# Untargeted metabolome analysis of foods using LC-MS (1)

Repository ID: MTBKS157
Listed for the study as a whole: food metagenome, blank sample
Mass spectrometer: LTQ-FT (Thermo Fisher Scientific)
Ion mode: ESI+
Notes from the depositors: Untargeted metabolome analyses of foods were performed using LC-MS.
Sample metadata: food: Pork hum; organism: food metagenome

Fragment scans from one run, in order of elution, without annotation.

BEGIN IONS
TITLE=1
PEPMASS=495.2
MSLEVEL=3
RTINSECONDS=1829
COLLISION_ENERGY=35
214.1 5
258.4 7
361.2 22
400.2 12
414.3 23
428.8 6
437.9 9
446.9 16
451.8 22
458.6 42
460.2 4
461.5 7
463.2 33
486.3 100
END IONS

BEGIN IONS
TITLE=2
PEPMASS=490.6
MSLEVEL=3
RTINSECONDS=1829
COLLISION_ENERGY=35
185.2 35
236.7 25
284.1 31
319.2 24
371.9 78
374.2 34
382.9 14
405.8 29
407.1 14
415.0 58
425.3 12
437.9 16
438.8 89
447.4 40
451.6 28
459.0 69
460.0 22
472.2 3
475.4 100
479.1 5
481.2 42
485.0 20
END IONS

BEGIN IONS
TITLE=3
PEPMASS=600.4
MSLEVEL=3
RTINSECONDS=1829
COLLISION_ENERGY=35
241.5 24
302.4 7
325.5 9
401.5 11
419.2 13
440.5 4
464.6 9
468.3 10
469.5 15
485.3 7
487.1 13
498.4 33
499.4 3
508.5 23
526.7 14
534.8 29
537.0 24
542.8 17
544.1 36
577.7 71
582.8 36
584.3 12
586.5 93
592.0 100
END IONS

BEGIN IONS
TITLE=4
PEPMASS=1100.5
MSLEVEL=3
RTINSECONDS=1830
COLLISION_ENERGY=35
507.4 24
558.3 12
563.4 17
654.1 13
684.7 15
708.4 7
712.4 10
812.3 23
914.6 90
933.3 11
939.6 10
972.5 19
987.7 29
1036.9 11
1065.7 6
1082.5 100
1083.6 53
END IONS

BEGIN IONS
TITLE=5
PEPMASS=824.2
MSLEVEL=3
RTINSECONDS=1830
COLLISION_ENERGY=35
371.2 5
379.2 16
481.6 7
498.5 32
559.5 3
568.4 9
618.2 21
636.7 4
638.7 29
672.8 31
689.8 5
702.8 33
737.4 23
746.7 51
759.5 29
765.6 17
792.6 35
806.6 100
815.2 72
END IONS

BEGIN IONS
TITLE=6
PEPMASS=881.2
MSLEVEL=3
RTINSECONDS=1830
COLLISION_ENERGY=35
339.9 36
599.6 9
613.5 10
711.0 49
728.5 10
731.7 46
746.2 42
755.5 6
769.0 3
781.1 26
811.7 18
833.6 33
863.8 100
864.6 38
872.0 18
873.4 7
END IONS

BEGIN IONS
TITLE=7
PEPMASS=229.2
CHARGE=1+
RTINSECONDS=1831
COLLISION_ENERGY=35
70.0 6
86.0 5
115.9 100
183.1 5
211.0 4
END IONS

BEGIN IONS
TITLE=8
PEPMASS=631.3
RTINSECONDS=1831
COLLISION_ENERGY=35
219.2 6
373.5 2
437.0 3
438.0 3
450.5 3
485.5 5
498.8 3
507.1 3
508.4 4
513.1 9
513.8 3
516.0 3
522.4 11
540.5 3
546.8 3
549.1 3
557.9 24
558.6 4
562.7 27
563.5 23
572.0 100
574.4 6
579.0 4
585.5 5
587.1 4
588.5 4
590.7 4
599.2 3
603.8 2
605.7 3
607.2 3
608.8 2
613.6 42
614.5 4
621.1 6
622.3 19
END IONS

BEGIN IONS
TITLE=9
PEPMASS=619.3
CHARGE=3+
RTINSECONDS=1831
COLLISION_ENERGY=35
454.0 4
502.4 4
534.4 4
537.6 14
545.8 5
557.8 7
562.8 5
564.9 5
566.5 7
596.9 6
600.1 9
604.4 7
607.2 10
607.9 7
609.9 6
610.7 7
631.1 5
633.7 4
640.8 6
658.4 7
666.3 4
669.7 5
671.3 4
677.8 24
678.6 12
686.8 6
716.9 5
722.1 6
733.4 7
742.1 46
743.3 5
805.9 9
806.6 9
854.0 5
862.7 100
1840.1 12
END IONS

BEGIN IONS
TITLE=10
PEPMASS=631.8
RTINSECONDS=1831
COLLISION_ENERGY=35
219.2 6
370.2 4
373.3 4
430.4 3
431.4 3
499.5 6
508.5 4
513.2 17
514.0 8
515.8 8
522.3 20
523.5 7
530.9 3
548.8 7
554.3 5
558.0 50
559.0 5
563.0 76
564.2 4
564.9 4
571.8 100
572.5 49
581.8 8
584.3 5
585.5 4
588.6 7
604.6 10
608.4 8
611.9 4
613.5 47
614.7 13
616.2 4
617.2 4
618.7 3
622.8 28
623.9 4
END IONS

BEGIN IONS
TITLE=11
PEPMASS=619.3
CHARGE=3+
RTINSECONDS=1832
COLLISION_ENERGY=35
374.4 8
414.3 10
468.0 7
493.8 7
502.3 13
505.9 16
528.8 7
538.0 17
557.2 13
558.8 9
562.0 9
565.1 9
569.9 7
575.2 19
593.1 15
603.4 16
608.3 15
637.0 13
641.1 6
653.6 10
669.1 7
669.9 8
677.8 51
678.6 25
722.2 10
742.1 30
743.1 15
797.8 11
806.1 28
853.8 14
854.9 8
862.4 89
863.1 100
1806.3 10
1820.3 28
1850.0 12
END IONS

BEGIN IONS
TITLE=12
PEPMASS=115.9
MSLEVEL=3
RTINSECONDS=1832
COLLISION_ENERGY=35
69.9 100
END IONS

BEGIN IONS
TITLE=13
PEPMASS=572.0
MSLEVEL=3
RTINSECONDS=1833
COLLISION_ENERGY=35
430.0 3
470.3 38
472.3 8
499.9 3
507.5 8
510.0 18
513.7 30
515.4 5
522.3 14
535.6 12
549.3 8
554.3 24
557.8 100
558.4 19
563.4 9
END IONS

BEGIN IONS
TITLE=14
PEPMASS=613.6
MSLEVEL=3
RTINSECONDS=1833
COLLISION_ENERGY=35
314.4 56
370.2 100
415.2 41
481.1 30
597.3 21
605.0 41
END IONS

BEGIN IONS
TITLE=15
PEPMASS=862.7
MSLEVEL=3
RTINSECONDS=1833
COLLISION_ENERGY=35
466.5 5
655.5 16
663.6 2
699.3 3
726.0 10
733.6 4
734.7 6
764.1 6
766.4 3
805.9 3
806.6 6
807.2 6
836.5 4
845.1 31
846.0 27
853.7 100
854.5 19
END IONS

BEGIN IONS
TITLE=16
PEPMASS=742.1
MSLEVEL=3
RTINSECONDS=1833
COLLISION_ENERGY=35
266.1 6
297.2 38
612.8 8
656.2 35
690.5 14
724.7 100
727.9 97
END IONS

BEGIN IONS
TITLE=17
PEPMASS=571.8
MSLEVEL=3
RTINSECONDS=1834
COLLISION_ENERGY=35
226.1 16
228.8 6
244.0 37
310.3 12
338.2 21
355.8 7
371.8 52
421.5 56
469.3 26
470.4 6
498.9 85
507.3 59
513.3 85
515.3 4
522.7 100
524.5 5
526.2 8
540.5 25
548.9 20
553.9 51
554.9 69
558.1 95
563.0 94
END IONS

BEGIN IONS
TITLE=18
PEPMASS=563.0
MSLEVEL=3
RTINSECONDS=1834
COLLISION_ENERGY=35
213.0 12
241.2 14
242.1 36
450.3 87
468.3 61
499.3 63
507.1 24
508.0 59
513.3 45
514.0 31
549.3 100
550.0 17
554.4 48
END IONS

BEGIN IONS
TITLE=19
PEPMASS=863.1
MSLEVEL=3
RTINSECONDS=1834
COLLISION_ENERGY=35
616.7 5
621.4 3
655.8 2
674.4 2
677.9 6
750.4 4
767.6 2
789.3 4
797.7 2
798.3 3
806.1 18
808.1 9
828.8 2
837.0 3
838.0 3
839.6 6
845.1 48
846.2 15
848.6 3
850.4 3
853.8 100
854.8 3
END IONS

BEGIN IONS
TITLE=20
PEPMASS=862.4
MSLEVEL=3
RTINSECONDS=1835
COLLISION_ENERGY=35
330.4 15
613.8 6
639.5 29
663.3 6
668.4 20
699.3 19
807.8 39
819.5 49
849.3 20
853.8 100
END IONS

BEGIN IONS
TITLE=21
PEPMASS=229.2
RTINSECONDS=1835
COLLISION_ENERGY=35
69.9 6
86.0 4
116.0 100
183.1 6
END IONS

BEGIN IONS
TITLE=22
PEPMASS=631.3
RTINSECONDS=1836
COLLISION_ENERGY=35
219.2 5
420.5 9
435.4 7
448.0 4
451.9 4
470.0 5
485.0 6
513.1 4
514.3 6
515.3 7
522.4 13
537.1 8
551.4 13
554.1 28
558.0 23
558.7 10
559.4 5
562.8 50
563.4 23
564.5 4
571.9 100
572.6 4
574.6 8
577.6 4
584.4 4
585.4 7
587.4 7
591.0 17
593.5 6
599.2 29
610.4 12
613.4 23
614.1 19
620.2 9
622.3 9
623.2 4
END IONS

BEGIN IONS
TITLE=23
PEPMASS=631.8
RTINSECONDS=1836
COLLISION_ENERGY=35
213.2 3
219.1 3
341.2 4
355.2 4
428.2 3
470.4 5
490.9 3
507.3 4
508.3 2
510.8 3
513.2 13
513.8 7
522.6 16
541.2 3
545.6 4
549.8 2
553.9 3
558.1 14
559.0 6
561.8 2
563.0 59
563.8 15
571.8 100
572.4 36
578.2 4
580.5 3
582.4 4
591.7 2
600.2 2
604.3 4
605.0 4
611.2 3
612.8 4
613.6 38
614.5 6
622.4 11
END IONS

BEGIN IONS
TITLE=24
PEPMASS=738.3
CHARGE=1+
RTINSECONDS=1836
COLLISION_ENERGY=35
233.7 7
249.1 4
332.0 7
424.3 4
442.3 15
452.9 4
460.0 12
484.6 5
486.7 3
490.4 2
504.5 3
510.2 2
522.6 3
564.0 4
571.1 15
589.2 100
591.2 8
609.2 24
628.3 7
648.2 2
674.2 11
685.4 4
695.7 6
699.7 2
701.9 8
702.9 9
707.5 3
714.5 3
717.3 3
720.3 49
721.3 4
724.2 5
727.1 20
END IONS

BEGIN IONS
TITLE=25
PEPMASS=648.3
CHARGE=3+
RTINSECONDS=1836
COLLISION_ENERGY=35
502.5 14
540.4 9
549.5 15
550.2 8
567.0 21
601.0 12
604.5 10
615.5 12
632.8 16
637.0 8
690.0 8
721.6 28
722.5 21
737.8 11
785.5 36
786.2 25
792.5 9
796.5 10
821.3 8
846.5 7
849.6 34
850.5 9
897.7 9
906.3 100
907.1 23
1808.2 8
1857.4 18
1876.1 10
1881.7 32
1903.5 12
1912.1 8
1918.5 21
1930.6 21
1935.1 17
1941.3 8
1945.3 43
END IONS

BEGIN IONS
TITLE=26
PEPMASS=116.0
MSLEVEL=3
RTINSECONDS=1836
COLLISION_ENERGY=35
58.5 2
70.0 100
END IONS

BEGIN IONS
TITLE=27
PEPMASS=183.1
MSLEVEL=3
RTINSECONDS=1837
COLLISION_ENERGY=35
69.8 100
END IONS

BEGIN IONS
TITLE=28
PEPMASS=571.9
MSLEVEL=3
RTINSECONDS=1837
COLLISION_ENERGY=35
244.2 12
367.3 17
373.3 8
431.3 16
432.2 25
522.2 26
522.8 13
554.4 47
558.3 100
END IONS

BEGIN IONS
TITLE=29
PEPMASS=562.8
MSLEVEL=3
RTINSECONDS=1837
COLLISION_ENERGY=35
440.8 56
513.3 93
513.9 100
553.6 29
END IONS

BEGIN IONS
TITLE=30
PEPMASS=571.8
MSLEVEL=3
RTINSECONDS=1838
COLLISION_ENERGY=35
187.2 33
229.1 48
244.3 29
313.0 15
338.0 17
341.2 24
356.1 30
400.3 22
430.1 27
489.4 85
505.8 6
507.6 43
514.2 30
523.0 100
540.6 51
543.2 21
554.5 30
555.3 7
558.1 86
561.4 11
563.0 21
END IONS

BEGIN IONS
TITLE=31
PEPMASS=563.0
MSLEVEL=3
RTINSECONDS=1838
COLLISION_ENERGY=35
481.9 18
506.8 56
513.1 24
548.8 23
549.6 100
END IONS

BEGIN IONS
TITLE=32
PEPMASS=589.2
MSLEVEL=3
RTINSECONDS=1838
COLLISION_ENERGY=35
219.7 3
240.4 10
258.1 50
296.0 5
314.3 25
331.4 18
332.2 37
338.2 7
355.2 7
356.5 3
373.1 24
406.4 10
424.1 42
425.0 8
439.4 11
442.0 95
443.1 13
460.2 75
461.3 15
494.3 11
508.2 8
526.2 15
529.4 4
535.1 4
543.7 5
547.4 7
553.3 47
554.4 12
571.3 100
572.1 9
579.9 2
END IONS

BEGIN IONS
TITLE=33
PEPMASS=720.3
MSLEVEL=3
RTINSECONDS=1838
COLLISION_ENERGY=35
258.3 27
382.3 16
421.3 23
424.2 21
442.4 8
460.4 25
468.2 4
487.1 5
501.2 8
522.4 3
553.4 5
571.3 100
589.4 9
591.8 12
609.6 4
658.9 3
701.9 69
702.7 8
720.4 7
END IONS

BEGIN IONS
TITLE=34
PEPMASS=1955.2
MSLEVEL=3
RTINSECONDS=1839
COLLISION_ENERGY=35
1670.3 90
1788.3 11
1821.5 33
1833.6 17
1834.6 14
1847.7 11
1850.3 11
1853.7 41
1862.7 8
1870.1 9
1878.6 19
1882.1 9
1884.9 17
1897.4 25
1902.2 9
1904.2 10
1906.7 20
1907.9 46
1909.3 18
1916.2 43
1917.2 26
1924.8 30
1929.4 8
1931.9 8
1933.1 100
1935.4 21
1936.1 20
1938.5 19
1942.5 9
1943.5 7
1946.6 43
1948.3 38
1950.5 26
1951.7 23
1953.3 27
1955.1 15
END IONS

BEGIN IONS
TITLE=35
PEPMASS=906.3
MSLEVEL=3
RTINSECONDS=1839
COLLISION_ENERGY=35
291.4 6
332.7 14
373.4 8
424.4 9
456.9 3
562.4 13
677.5 2
695.9 14
697.1 7
699.2 8
712.9 18
714.7 7
760.0 9
776.3 10
777.5 15
794.6 7
825.6 12
849.7 14
882.7 4
883.4 7
888.5 6
889.2 13
897.2 100
END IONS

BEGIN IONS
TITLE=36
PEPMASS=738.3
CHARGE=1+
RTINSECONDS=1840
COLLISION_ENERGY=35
389.3 3
442.1 9
460.2 17
516.5 2
542.4 4
553.3 3
571.3 5
589.3 100
592.3 2
609.3 15
646.1 3
655.6 4
659.4 4
666.4 3
689.9 3
691.1 7
702.3 8
703.2 11
706.2 5
712.5 6
720.3 32
721.2 2
723.3 6
725.7 2
END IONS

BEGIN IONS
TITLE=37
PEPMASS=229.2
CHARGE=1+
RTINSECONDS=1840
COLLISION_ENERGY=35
70.0 12
86.0 6
116.0 100
183.2 7
211.0 3
END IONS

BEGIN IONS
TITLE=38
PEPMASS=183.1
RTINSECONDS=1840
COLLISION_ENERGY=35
129.0 8
141.9 8
146.8 38
164.9 100
END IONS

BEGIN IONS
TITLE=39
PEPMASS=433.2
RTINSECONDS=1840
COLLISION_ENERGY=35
229.0 5
247.1 14
284.1 14
302.2 19
369.0 35
387.2 4
388.3 2
397.1 57
412.2 4
415.2 100
415.8 3
418.8 3
420.4 3
421.4 2
423.6 5
426.4 9
END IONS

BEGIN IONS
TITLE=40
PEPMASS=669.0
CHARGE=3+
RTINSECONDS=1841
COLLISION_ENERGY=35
583.5 33
644.2 3
657.4 4
660.1 4
686.6 4
698.1 7
743.2 7
748.0 10
810.1 7
874.5 22
1842.6 5
1858.9 6
1902.5 7
1906.1 4
1907.5 11
1911.5 4
1914.1 4
1915.8 15
1927.4 27
1943.6 11
1953.2 7
1954.3 6
1956.2 5
1960.0 9
1965.4 4
1968.1 11
1970.9 6
1976.8 14
1980.2 7
1982.8 25
1988.2 9
1991.2 100
1993.2 10
1994.5 6
1996.6 19
1999.6 11
END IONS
